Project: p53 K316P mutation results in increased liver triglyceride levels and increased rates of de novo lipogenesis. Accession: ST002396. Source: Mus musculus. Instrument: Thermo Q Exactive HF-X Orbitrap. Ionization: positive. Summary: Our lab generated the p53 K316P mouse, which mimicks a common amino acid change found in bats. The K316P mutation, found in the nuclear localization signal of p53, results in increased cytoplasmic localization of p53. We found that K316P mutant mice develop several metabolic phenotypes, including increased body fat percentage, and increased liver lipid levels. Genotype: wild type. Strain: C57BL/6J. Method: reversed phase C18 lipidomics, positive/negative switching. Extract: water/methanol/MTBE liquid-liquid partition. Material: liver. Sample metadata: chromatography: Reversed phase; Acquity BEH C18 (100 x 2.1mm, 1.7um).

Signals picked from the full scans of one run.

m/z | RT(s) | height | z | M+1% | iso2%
1017.6877 | 205 | 6.7e6 | 1 | 56 | 21
1024.7314 | 205 | 3.8e6 | 1 | 58 | -
1132.6388 | 205 | 1.7e6 | 1 | 70 | -
1508.9894 | 205 | 1.5e6 | - | - | -
496.5408 | 205 | 1.4e6 | - | - | -
1044.5864 | 205 | 1.4e6 | 1 | 83 | -
596.2634 | 205 | 1.3e6 | - | - | -
1018.6329 | 205 | 1.1e6 | - | - | -
550.2590 | 205 | 1.1e6 | - | - | -
502.3475 | 205 | 1.1e6 | - | - | -
1103.5493 | 205 | 1.0e6 | - | - | -
1040.6746 | 205 | 9.2e5 | - | - | -
603.5347 | 205 | 8.4e5 | - | - | -
564.3144 | 205 | 7.6e5 | - | - | -
286.3104 | 205 | 6.9e5 | - | - | -
600.4693 | 205 | 6.7e5 | - | - | -
403.2838 | 205 | 6.4e5 | - | - | -
254.2477 | 206 | 2.9e7 | 1 | 16 | -
459.2482 | 206 | 1.2e7 | 1 | 21 | -
1154.6203 | 206 | 3.3e6 | 1 | 87 | 35
313.2736 | 206 | 2.8e6 | 1 | 29 | -
237.2211 | 206 | 1.7e6 | - | - | -
258.1101 | 206 | 1.4e6 | - | - | -
594.3755 | 206 | 1.3e6 | - | - | -
1576.9023 | 206 | 1.1e6 | - | - | -
475.2224 | 206 | 9.3e5 | - | - | -
587.4767 | 206 | 9.3e5 | - | - | -
662.2963 | 206 | 8.6e5 | - | - | -
570.4565 | 206 | 6.6e5 | - | - | -
890.5455 | 208 | 2.2e7 | 1 | 51 | 16
507.4878 | 208 | 2.5e6 | 1 | 51 | -
309.2785 | 208 | 2.1e6 | 1 | 26 | -
219.2107 | 208 | 1.5e6 | - | - | -
641.2985 | 208 | 1.5e6 | 1 | 37 | -
335.2941 | 208 | 1.2e6 | - | - | -
228.1960 | 208 | 8.5e5 | - | - | -
606.4694 | 208 | 5.6e5 | - | - | -
697.3617 | 209 | 2.4e7 | 1 | 43 | 11
1290.6304 | 209 | 2.4e7 | 1 | 72 | 29
1273.6035 | 209 | 2.1e7 | 1 | 70 | 29
